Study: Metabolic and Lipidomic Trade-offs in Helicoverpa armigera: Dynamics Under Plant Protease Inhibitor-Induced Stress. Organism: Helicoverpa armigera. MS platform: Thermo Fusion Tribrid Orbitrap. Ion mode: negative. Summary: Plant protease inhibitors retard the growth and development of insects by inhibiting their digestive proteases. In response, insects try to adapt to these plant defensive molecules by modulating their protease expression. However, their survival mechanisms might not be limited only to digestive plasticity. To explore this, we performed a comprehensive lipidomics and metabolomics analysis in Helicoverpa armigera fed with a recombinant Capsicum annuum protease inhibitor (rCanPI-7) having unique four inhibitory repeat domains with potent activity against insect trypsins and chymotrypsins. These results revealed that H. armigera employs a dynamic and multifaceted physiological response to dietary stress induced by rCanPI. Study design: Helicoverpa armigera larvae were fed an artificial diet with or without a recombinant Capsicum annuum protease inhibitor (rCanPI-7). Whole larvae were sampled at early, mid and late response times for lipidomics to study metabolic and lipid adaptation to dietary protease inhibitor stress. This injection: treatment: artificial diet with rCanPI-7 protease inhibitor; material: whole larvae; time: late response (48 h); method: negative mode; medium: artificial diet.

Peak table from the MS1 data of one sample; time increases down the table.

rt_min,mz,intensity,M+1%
17.56,1151.7509,1.6e4,-
17.56,530.9474,1.5e4,-
17.56,826.3212,1.2e4,-
17.59,947.7881,3.0e4,72
17.59,777.8192,2.8e4,-
17.59,1050.7687,2.2e4,50
17.59,1152.7503,1.9e4,-
17.59,1083.7631,1.7e4,-
17.59,1063.2782,1.3e4,-
17.59,750.8390,1.2e4,-
17.59,852.3210,1.2e4,-
17.59,933.3175,1.1e4,-
17.59,983.7811,1.0e4,-
17.59,1098.2702,1.0e4,-
17.62,748.8399,6.5e4,-
17.62,647.8607,6.0e4,-
17.62,817.8266,5.5e4,-
17.62,612.8645,4.1e4,-
17.62,778.8179,3.2e4,-
17.62,811.8132,2.9e4,-
17.62,880.7992,2.8e4,45
17.62,608.8483,2.3e4,-
17.62,981.7817,2.2e4,-
17.62,762.3490,2.2e4,-
17.62,377.0865,2.1e4,-
17.62,885.3166,1.7e4,78
17.62,639.8581,1.5e4,-
17.62,1056.2846,1.5e4,-
17.62,681.3537,1.4e4,-
17.62,1096.7662,1.4e4,-
17.62,1182.7282,1.2e4,-
17.62,732.8169,1.1e4,-
17.62,528.8537,1.0e4,-
17.65,680.8522,6.7e4,-
17.65,783.8349,6.1e4,-
17.65,1016.7744,2.7e4,53
17.65,879.8006,2.4e4,-
17.65,783.3354,2.1e4,71
17.65,694.3618,2.1e4,-
17.65,1185.7434,2.0e4,110
17.65,647.3598,1.6e4,-
17.65,1124.2716,1.6e4,-
17.65,1191.2617,1.5e4,-
17.65,584.8847,1.5e4,-
17.68,884.8153,5.7e4,81
17.68,953.8014,3.8e4,-
17.68,1049.7698,2.3e4,-
17.68,749.3413,1.9e4,-
17.68,1117.7566,1.7e4,-
17.68,953.3049,1.6e4,88
17.68,750.3397,1.5e4,-
17.68,445.0743,1.3e4,-
17.68,1090.2779,1.3e4,-
17.68,877.8416,1.3e4,-
17.68,1164.7524,1.3e4,72
17.68,1029.7769,1.2e4,-
17.68,1158.2653,1.2e4,-
17.68,853.8221,1.1e4,-
17.71,816.8277,7.6e4,-
17.71,851.8222,6.2e4,-
17.71,982.7804,2.6e4,-
17.71,1015.7754,2.3e4,-
17.71,715.3479,1.9e4,-
17.71,851.3229,1.8e4,-
17.71,919.3108,1.7e4,66
17.71,1100.7766,1.6e4,-
17.71,817.3292,1.6e4,-
17.71,524.0937,1.5e4,-
17.71,818.3276,1.4e4,-
17.71,960.7898,1.4e4,-
17.71,858.8083,1.3e4,107
17.71,1119.7585,1.2e4,-
17.71,785.8339,1.2e4,-
17.71,596.8416,1.2e4,-
17.71,1062.7722,1.0e4,-
17.74,866.7944,1.8e4,-
17.74,824.8144,1.7e4,-
17.74,1055.2861,1.7e4,-
17.74,987.2985,1.5e4,-
17.74,316.9594,1.0e4,-
17.77,452.9426,1.4e4,-
17.77,588.9269,1.3e4,-
17.77,342.1131,1.2e4,-
17.77,1022.2902,1.2e4,107
17.77,625.8655,1.2e4,-
17.77,653.3745,1.1e4,-
17.80,1157.2675,1.7e4,-
17.80,725.9644,1.6e4,-
17.80,1158.7663,1.3e4,-
